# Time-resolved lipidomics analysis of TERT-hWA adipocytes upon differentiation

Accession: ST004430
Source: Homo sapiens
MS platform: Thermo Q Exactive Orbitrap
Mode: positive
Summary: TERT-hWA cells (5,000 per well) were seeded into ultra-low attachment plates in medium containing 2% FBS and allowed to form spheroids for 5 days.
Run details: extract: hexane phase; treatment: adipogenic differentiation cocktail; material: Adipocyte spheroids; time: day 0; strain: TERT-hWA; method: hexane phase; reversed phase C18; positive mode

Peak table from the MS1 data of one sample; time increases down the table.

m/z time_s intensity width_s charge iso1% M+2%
299.1471 625 5.5e4 286 - - -
295.1157 625 5.0e4 69 - - -
325.1628 625 4.8e4 163 - - -
309.1314 625 4.5e4 88 - - -
719.8550 625 4.4e4 185 - - -
762.6252 625 4.2e4 13 - - -
385.1844 625 4.2e4 158 - - -
366.2644 625 3.9e4 61 - - -
319.2244 625 3.9e4 67 - - -
742.7631 625 3.8e4 53 - - -
560.4236 625 3.5e4 35 - - -
293.1731 628 5.4e4 201 - - -
283.1524 628 5.3e4 198 - - -
267.1586 628 5.0e4 343 - - -
341.1577 628 4.9e4 281 - - -
516.4270 628 4.6e4 27 - - -
340.9304 628 4.6e4 67 - - -
548.5060 628 4.5e4 35 - - -
297.1312 628 4.4e4 19 - - -
776.8071 628 4.0e4 214 - - -
315.1785 628 3.2e4 21 - - -
576.4996 630 2.2e5 35 1 36 -
337.2528 630 2.1e5 11 - - -
736.6095 630 1.8e5 16 1 46 -
686.5521 630 1.7e5 11 - - -
714.5831 630 1.7e5 11 - - -
635.4449 630 1.6e5 13 1 52 -
392.3066 630 1.5e5 11 - - -
700.5674 630 1.3e5 11 - - -
589.3891 630 1.1e5 11 - - -
644.4959 630 8.3e4 91 - - -
651.8676 630 5.5e4 241 - - -
562.5414 630 5.4e4 13 - - -
350.2178 630 5.2e4 300 - - -
339.1420 630 4.8e4 169 - - -
546.3441 630 4.4e4 145 - - -
283.1156 630 4.4e4 29 - - -
286.2017 630 4.1e4 262 - - -
397.1840 630 3.9e4 19 - - -
257.0999 630 3.5e4 21 - - -
328.2485 630 3.4e4 29 - - -
281.1366 630 3.3e4 21 - - -
518.4577 633 1.4e5 16 - - -
818.7823 633 6.4e4 284 - - -
369.1892 633 4.7e4 171 - - -
352.2481 633 4.6e4 69 - - -
323.1470 633 4.4e4 174 - - -
411.1728 633 4.3e4 171 - - -
408.9187 633 3.9e4 222 - - -
406.2443 633 3.0e4 21 - - -
834.2210 636 1.7e5 13 1 73 65
520.4738 636 1.4e5 13 - - -
582.4741 636 1.1e5 11 - - -
632.5040 636 9.0e4 11 - - -
813.5076 636 8.2e4 27 1 62 -
271.1156 636 7.2e4 268 - - -
313.1623 636 6.5e4 265 - - -
285.1313 636 6.3e4 190 - - -
380.2801 636 5.2e4 281 - - -
452.3376 636 4.5e4 61 - - -
406.3295 636 4.4e4 190 - - -
562.4839 638 1.7e5 11 1 34 -
567.4394 638 1.1e5 11 - - -
590.5155 638 9.3e4 11 - - -
545.4581 638 5.3e4 37 - - -
251.1271 638 4.3e4 265 - - -
830.8088 638 3.8e4 75 - - -
316.2487 638 3.7e4 67 - - -
343.1733 638 3.7e4 64 - - -
774.2526 641 2.0e5 11 - - -
504.8596 641 1.1e5 712 - - -
776.4883 641 6.9e4 11 - - -
348.9906 641 6.1e4 201 - - -
420.2603 641 4.2e4 235 - - -
820.7793 641 4.1e4 179 - - -
604.3816 644 2.0e5 13 - - -
310.9133 644 4.3e4 295 - - -
748.4568 646 1.4e5 13 - - -
393.2888 646 9.3e4 56 - - -
670.4107 646 8.3e4 16 - - -
1070.7567 646 6.9e4 16 - - -
427.8470 646 6.2e4 112 - - -
443.3346 646 6.2e4 46 - - -
700.2327 646 4.8e4 27 - - -
796.5269 649 2.2e5 19 1 68 -
551.3070 649 1.7e5 21 - - -
706.4946 649 1.7e5 13 - - -
571.4618 649 1.0e5 150 - - -
997.5709 649 9.8e4 19 - - -
400.9034 649 8.1e4 163 - - -
835.5237 649 8.1e4 24 - - -
551.3297 649 6.8e4 11 - - -
283.1906 649 4.5e4 134 - - -
824.5230 652 2.2e5 19 - - -
648.4280 652 1.9e5 11 - - -
889.3970 652 1.8e5 11 1 72 -
777.5693 652 1.5e5 19 - - -
707.4926 652 1.3e5 16 - - -
749.5386 652 1.1e5 16 - - -
810.5746 652 1.1e5 11 - - -
